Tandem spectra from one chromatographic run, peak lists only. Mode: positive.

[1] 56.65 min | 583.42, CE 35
| m/z | rel. int. |
|---|---|
| 181.06 | 7 |
| 197.14 | 6 |
| 209.16 | 10 |
| 221.17 | 11 |
| 247.29 | 7 |
| 261.17 | 7 |
| 273.27 | 7 |
| 275.26 | 7 |
| 287.33 | 5 |
| 289.39 | 6 |
| 299.43 | 5 |
| 311.29 | 10 |
| 317.36 | 5 |
| 343.50 | 5 |
| 349.30 | 5 |
| 351.33 | 8 |
| 359.34 | 7 |
| 365.30 | 11 |
| 375.44 | 8 |
| 377.26 | 10 |
| 385.36 | 10 |
| 391.37 | 13 |
| 397.49 | 8 |
| 405.35 | 6 |
| 415.36 | 24 |
| 429.48 | 7 |
| 443.45 | 6 |
| 483.31 | 12 |
| 489.39 | 5 |
| 491.30 | 21 |
| 507.41 | 10 |
| 523.32 | 7 |
| 525.56 | 11 |
| 541.55 | 10 |
| 547.45 | 10 |
| 565.40 | 100 |

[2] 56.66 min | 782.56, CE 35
| m/z | rel. int. |
|---|---|
| 328.31 | 24 |
| 341.45 | 36 |
| 349.19 | 24 |
| 409.55 | 31 |
| 417.55 | 32 |
| 431.05 | 64 |
| 466.47 | 23 |
| 475.59 | 27 |
| 491.29 | 57 |
| 538.37 | 51 |
| 555.38 | 66 |
| 559.22 | 23 |
| 590.97 | 24 |
| 600.09 | 49 |
| 603.38 | 37 |
| 614.90 | 46 |
| 623.21 | 27 |
| 631.22 | 32 |
| 659.21 | 46 |
| 695.67 | 31 |
| 697.18 | 49 |
| 699.39 | 89 |
| 705.76 | 23 |
| 707.56 | 45 |
| 715.18 | 76 |
| 718.77 | 30 |
| 722.35 | 39 |
| 725.69 | 65 |
| 733.18 | 81 |
| 736.55 | 27 |
| 738.80 | 41 |
| 739.75 | 25 |
| 746.64 | 63 |
| 754.85 | 38 |
| 764.84 | 64 |
| 765.61 | 100 |

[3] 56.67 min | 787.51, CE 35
| m/z | rel. int. |
|---|---|
| 317.26 | 6 |
| 493.28 | 100 |
| 494.36 | 10 |
| 535.33 | 30 |

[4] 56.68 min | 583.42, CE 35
| m/z | rel. int. |
|---|---|
| 209.20 | 8 |
| 221.14 | 11 |
| 247.28 | 8 |
| 261.32 | 12 |
| 275.34 | 8 |
| 287.27 | 9 |
| 299.33 | 9 |
| 311.19 | 9 |
| 319.26 | 7 |
| 349.34 | 7 |
| 357.33 | 8 |
| 359.30 | 8 |
| 363.34 | 8 |
| 364.30 | 8 |
| 365.39 | 12 |
| 375.37 | 12 |
| 377.28 | 16 |
| 385.29 | 14 |
| 391.33 | 17 |
| 397.40 | 10 |
| 405.42 | 9 |
| 415.39 | 25 |
| 425.33 | 9 |
| 429.40 | 11 |
| 431.37 | 8 |
| 443.25 | 14 |
| 477.11 | 8 |
| 483.46 | 13 |
| 489.43 | 8 |
| 491.37 | 30 |
| 507.36 | 11 |
| 523.50 | 8 |
| 525.52 | 12 |
| 541.40 | 14 |
| 564.74 | 11 |
| 565.35 | 100 |

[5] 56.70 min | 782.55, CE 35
| m/z | rel. int. |
|---|---|
| 274.09 | 18 |
| 325.35 | 15 |
| 333.40 | 18 |
| 336.64 | 22 |
| 339.07 | 21 |
| 419.61 | 16 |
| 435.59 | 14 |
| 449.24 | 16 |
| 464.34 | 18 |
| 476.26 | 14 |
| 511.03 | 24 |
| 525.64 | 36 |
| 535.89 | 37 |
| 563.17 | 14 |
| 588.81 | 19 |
| 610.35 | 16 |
| 628.54 | 21 |
| 649.27 | 25 |
| 659.79 | 20 |
| 664.68 | 20 |
| 666.23 | 29 |
| 669.60 | 18 |
| 695.71 | 46 |
| 700.99 | 23 |
| 704.76 | 15 |
| 715.32 | 42 |
| 717.24 | 15 |
| 723.12 | 15 |
| 724.23 | 24 |
| 733.59 | 18 |
| 736.97 | 100 |
| 746.80 | 15 |
| 754.73 | 23 |
| 764.01 | 33 |
| 765.35 | 34 |
| 782.77 | 30 |

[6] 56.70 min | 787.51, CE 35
| m/z | rel. int. |
|---|---|
| 317.23 | 5 |
| 493.31 | 100 |
| 494.27 | 9 |
| 535.34 | 30 |

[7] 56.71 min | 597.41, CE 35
| m/z | rel. int. |
|---|---|
| 221.22 | 15 |
| 364.29 | 4 |
| 377.41 | 5 |
| 391.30 | 5 |
| 441.44 | 6 |
| 493.19 | 4 |
| 507.33 | 100 |
| 563.46 | 12 |
| 581.38 | 39 |

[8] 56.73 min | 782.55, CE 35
| m/z | rel. int. |
|---|---|
| 251.02 | 27 |
| 375.31 | 26 |
| 409.05 | 22 |
| 425.29 | 32 |
| 426.21 | 32 |
| 504.12 | 23 |
| 507.42 | 25 |
| 509.43 | 49 |
| 520.41 | 21 |
| 544.18 | 26 |
| 577.05 | 25 |
| 626.62 | 36 |
| 635.40 | 21 |
| 639.30 | 27 |
| 659.63 | 22 |
| 669.50 | 48 |
| 687.52 | 34 |
| 694.41 | 33 |
| 697.26 | 57 |
| 699.10 | 25 |
| 701.03 | 28 |
| 705.20 | 25 |
| 715.02 | 30 |
| 722.56 | 23 |
| 724.11 | 52 |
| 729.32 | 25 |
| 733.05 | 57 |
| 736.63 | 24 |
| 737.59 | 49 |
| 740.49 | 36 |
| 745.89 | 24 |
| 747.66 | 22 |
| 751.12 | 52 |
| 754.34 | 31 |
| 764.57 | 82 |
| 765.48 | 100 |

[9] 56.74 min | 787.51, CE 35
| m/z | rel. int. |
|---|---|
| 317.24 | 5 |
| 493.30 | 100 |
| 494.28 | 11 |
| 535.30 | 33 |

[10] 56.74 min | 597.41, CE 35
| m/z | rel. int. |
|---|---|
| 221.22 | 17 |
| 364.33 | 4 |
| 377.26 | 5 |
| 391.23 | 4 |
| 415.29 | 4 |
| 441.34 | 9 |
| 493.34 | 4 |
| 507.33 | 100 |
| 563.40 | 12 |
| 581.39 | 38 |

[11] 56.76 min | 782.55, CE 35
| m/z | rel. int. |
|---|---|
| 254.25 | 28 |
| 255.84 | 28 |
| 279.88 | 11 |
| 293.21 | 12 |
| 399.13 | 14 |
| 404.49 | 17 |
| 409.02 | 14 |
| 428.32 | 17 |
| 452.17 | 22 |
| 499.38 | 31 |
| 521.58 | 16 |
| 526.89 | 12 |
| 554.32 | 21 |
| 560.47 | 22 |
| 612.81 | 19 |
| 620.27 | 14 |
| 629.16 | 30 |
| 639.52 | 11 |
| 641.38 | 16 |
| 659.42 | 15 |
| 667.54 | 23 |
| 669.68 | 29 |
| 690.31 | 17 |
| 696.52 | 12 |
| 714.60 | 15 |
| 718.86 | 20 |
| 721.60 | 11 |
| 725.04 | 28 |
| 733.42 | 52 |
| 736.41 | 16 |
| 737.67 | 45 |
| 746.82 | 21 |
| 747.86 | 15 |
| 751.13 | 100 |
| 764.78 | 79 |
| 765.82 | 12 |

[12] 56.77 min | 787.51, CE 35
| m/z | rel. int. |
|---|---|
| 317.34 | 5 |
| 493.30 | 100 |
| 494.36 | 10 |
| 535.31 | 30 |

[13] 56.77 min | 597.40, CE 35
| m/z | rel. int. |
|---|---|
| 221.20 | 13 |
| 377.28 | 4 |
| 415.32 | 5 |
| 441.39 | 9 |
| 507.36 | 100 |
| 563.36 | 10 |
| 581.37 | 35 |

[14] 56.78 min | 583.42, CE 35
| m/z | rel. int. |
|---|---|
| 209.07 | 7 |
| 221.12 | 12 |
| 235.22 | 8 |
| 261.17 | 11 |
| 299.13 | 9 |
| 311.20 | 9 |
| 317.27 | 8 |
| 341.24 | 8 |
| 351.28 | 6 |
| 357.47 | 7 |
| 359.32 | 9 |
| 364.42 | 8 |
| 365.27 | 12 |
| 375.36 | 15 |
| 377.32 | 14 |
| 385.36 | 14 |
| 391.32 | 14 |
| 397.35 | 10 |
| 405.38 | 8 |
| 415.32 | 21 |
| 429.40 | 9 |
| 430.34 | 6 |
| 431.43 | 6 |
| 443.34 | 13 |
| 445.35 | 6 |
| 463.40 | 6 |
| 465.43 | 10 |
| 483.37 | 11 |
| 491.26 | 31 |
| 507.35 | 10 |
| 509.25 | 7 |
| 523.45 | 8 |
| 525.48 | 11 |
| 541.57 | 11 |
| 547.35 | 10 |
| 565.35 | 100 |

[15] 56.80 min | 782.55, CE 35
| m/z | rel. int. |
|---|---|
| 304.04 | 16 |
| 331.00 | 20 |
| 346.83 | 39 |
| 393.08 | 16 |
| 448.51 | 21 |
| 459.47 | 19 |
| 463.41 | 16 |
| 476.78 | 25 |
| 505.44 | 28 |
| 509.28 | 24 |
| 525.42 | 37 |
| 553.83 | 16 |
| 559.71 | 21 |
| 588.74 | 24 |
| 624.47 | 17 |
| 629.51 | 24 |
| 639.77 | 21 |
| 642.88 | 30 |
| 655.73 | 18 |
| 666.41 | 25 |
| 667.11 | 42 |
| 668.64 | 26 |
| 675.31 | 26 |
| 684.62 | 19 |
| 687.28 | 18 |
| 692.51 | 19 |
| 694.97 | 28 |
| 705.17 | 100 |
| 715.29 | 100 |
| 722.33 | 42 |
| 723.86 | 18 |
| 728.54 | 18 |
| 733.34 | 21 |
| 750.70 | 16 |
| 764.46 | 84 |
| 765.59 | 60 |

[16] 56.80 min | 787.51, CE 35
| m/z | rel. int. |
|---|---|
| 317.28 | 5 |
| 493.33 | 100 |
| 494.45 | 7 |
| 535.33 | 29 |

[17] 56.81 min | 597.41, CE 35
| m/z | rel. int. |
|---|---|
| 221.22 | 12 |
| 441.34 | 8 |
| 507.33 | 100 |
| 563.38 | 9 |
| 581.37 | 30 |

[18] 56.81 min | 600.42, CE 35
| m/z | rel. int. |
|---|---|
| 221.32 | 17 |
| 273.24 | 4 |
| 364.38 | 4 |
| 365.34 | 4 |
| 392.30 | 4 |
| 416.37 | 5 |
| 441.29 | 6 |
| 442.35 | 9 |
| 494.39 | 6 |
| 507.38 | 59 |
| 508.37 | 100 |
| 520.42 | 6 |
| 563.36 | 5 |
| 564.50 | 12 |
| 581.47 | 23 |
| 582.38 | 38 |

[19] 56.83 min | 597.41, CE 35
| m/z | rel. int. |
|---|---|
| 221.21 | 14 |
| 364.32 | 4 |
| 441.35 | 7 |
| 493.32 | 5 |
| 507.38 | 100 |
| 563.32 | 9 |
| 581.42 | 31 |

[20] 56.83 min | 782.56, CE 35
| m/z | rel. int. |
|---|---|
| 355.44 | 13 |
| 374.71 | 20 |
| 407.28 | 22 |
| 413.43 | 17 |
| 454.55 | 13 |
| 466.53 | 13 |
| 479.33 | 14 |
| 480.14 | 16 |
| 511.81 | 13 |
| 529.24 | 15 |
| 534.26 | 12 |
| 544.04 | 29 |
| 545.67 | 16 |
| 585.58 | 15 |
| 610.54 | 14 |
| 621.16 | 13 |
| 639.44 | 26 |
| 642.94 | 21 |
| 669.10 | 16 |
| 680.98 | 14 |
| 683.62 | 14 |
| 687.38 | 17 |
| 697.28 | 26 |
| 705.30 | 75 |
| 715.26 | 16 |
| 722.75 | 15 |
| 723.49 | 33 |
| 732.26 | 21 |
| 733.51 | 100 |
| 736.95 | 35 |
| 739.50 | 14 |
| 746.64 | 19 |
| 747.30 | 17 |
| 751.04 | 30 |
| 764.71 | 61 |
| 765.55 | 47 |

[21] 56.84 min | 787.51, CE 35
| m/z | rel. int. |
|---|---|
| 317.29 | 4 |
| 493.29 | 100 |
| 494.39 | 12 |
| 535.33 | 29 |
| 536.35 | 4 |

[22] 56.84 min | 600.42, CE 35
| m/z | rel. int. |
|---|---|
| 209.16 | 5 |
| 221.09 | 17 |
| 222.22 | 6 |
| 364.35 | 5 |
| 365.39 | 5 |
| 377.30 | 5 |
| 391.33 | 5 |
| 416.31 | 4 |
| 441.38 | 7 |
| 442.30 | 9 |
| 454.41 | 4 |
| 494.46 | 4 |
| 507.38 | 68 |
| 508.39 | 100 |
| 520.33 | 5 |
| 563.42 | 10 |
| 564.43 | 10 |
| 581.40 | 33 |
| 582.40 | 44 |

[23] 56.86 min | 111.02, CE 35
| m/z | rel. int. |
|---|---|
| 89.28 | 10 |
| 90.54 | 100 |
| 91.50 | 20 |
| 99.33 | 14 |
| 100.28 | 7 |

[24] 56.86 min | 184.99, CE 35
| m/z | rel. int. |
|---|---|
| 140.15 | 5 |
| 140.98 | 100 |
| 143.91 | 99 |
| 176.18 | 6 |

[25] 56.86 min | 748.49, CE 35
| m/z | rel. int. |
|---|---|
| 589.42 | 48 |
| 607.31 | 66 |
| 730.25 | 100 |

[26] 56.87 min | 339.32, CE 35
| m/z | rel. int. |
|---|---|
| 210.17 | 41 |
| 252.32 | 7 |
| 280.23 | 100 |
| 297.81 | 6 |

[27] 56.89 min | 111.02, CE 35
| m/z | rel. int. |
|---|---|
| 89.39 | 42 |
| 90.53 | 100 |
| 91.58 | 33 |
| 98.24 | 7 |
| 99.41 | 24 |
| 100.43 | 8 |

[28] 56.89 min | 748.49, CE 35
| m/z | rel. int. |
|---|---|
| 589.34 | 52 |
| 607.30 | 78 |
| 730.22 | 100 |

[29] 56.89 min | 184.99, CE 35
| m/z | rel. int. |
|---|---|
| 140.93 | 100 |
| 143.95 | 98 |
| 176.15 | 6 |

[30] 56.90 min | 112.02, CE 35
| m/z | rel. int. |
|---|---|
| 91.49 | 100 |
| 100.25 | 14 |

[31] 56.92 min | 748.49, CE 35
| m/z | rel. int. |
|---|---|
| 589.42 | 38 |
| 590.38 | 15 |
| 606.70 | 5 |
| 607.31 | 64 |
| 608.46 | 21 |
| 730.24 | 100 |
| 731.27 | 30 |

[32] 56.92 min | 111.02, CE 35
| m/z | rel. int. |
|---|---|
| 90.46 | 100 |
| 99.32 | 22 |

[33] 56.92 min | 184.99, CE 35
| m/z | rel. int. |
|---|---|
| 140.93 | 96 |
| 143.91 | 100 |
| 176.13 | 9 |

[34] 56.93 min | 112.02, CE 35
| m/z | rel. int. |
|---|---|
| 91.47 | 100 |
| 99.78 | 5 |
| 100.47 | 13 |

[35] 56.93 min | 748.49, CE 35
| m/z | rel. int. |
|---|---|
| 589.38 | 35 |
| 590.45 | 20 |
| 607.34 | 71 |
| 608.42 | 28 |
| 730.27 | 100 |
| 731.25 | 40 |

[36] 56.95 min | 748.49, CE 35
| m/z | rel. int. |
|---|---|
| 589.44 | 44 |
| 590.46 | 18 |
| 607.34 | 73 |
| 608.37 | 22 |
| 730.20 | 100 |
| 731.27 | 31 |

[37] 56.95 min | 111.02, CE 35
| m/z | rel. int. |
|---|---|
| 90.49 | 100 |
| 99.48 | 16 |

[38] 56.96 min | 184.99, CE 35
| m/z | rel. int. |
|---|---|
| 140.95 | 91 |
| 143.92 | 100 |
| 176.21 | 6 |

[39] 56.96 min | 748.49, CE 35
| m/z | rel. int. |
|---|---|
| 589.38 | 33 |
| 590.43 | 46 |
| 607.36 | 74 |
| 608.34 | 66 |
| 730.24 | 86 |
| 731.28 | 100 |

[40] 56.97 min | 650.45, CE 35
| m/z | rel. int. |
|---|---|
| 184.18 | 100 |
| 394.04 | 6 |
| 631.35 | 4 |
| 632.32 | 9 |
| 641.03 | 8 |

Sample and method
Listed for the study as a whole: Physcomitrium patens, blank sample
Acquired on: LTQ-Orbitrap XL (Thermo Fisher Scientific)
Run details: treatment: control; tissue: gametophore; organism: Physcomitrium patens; strain: Gransden
Project: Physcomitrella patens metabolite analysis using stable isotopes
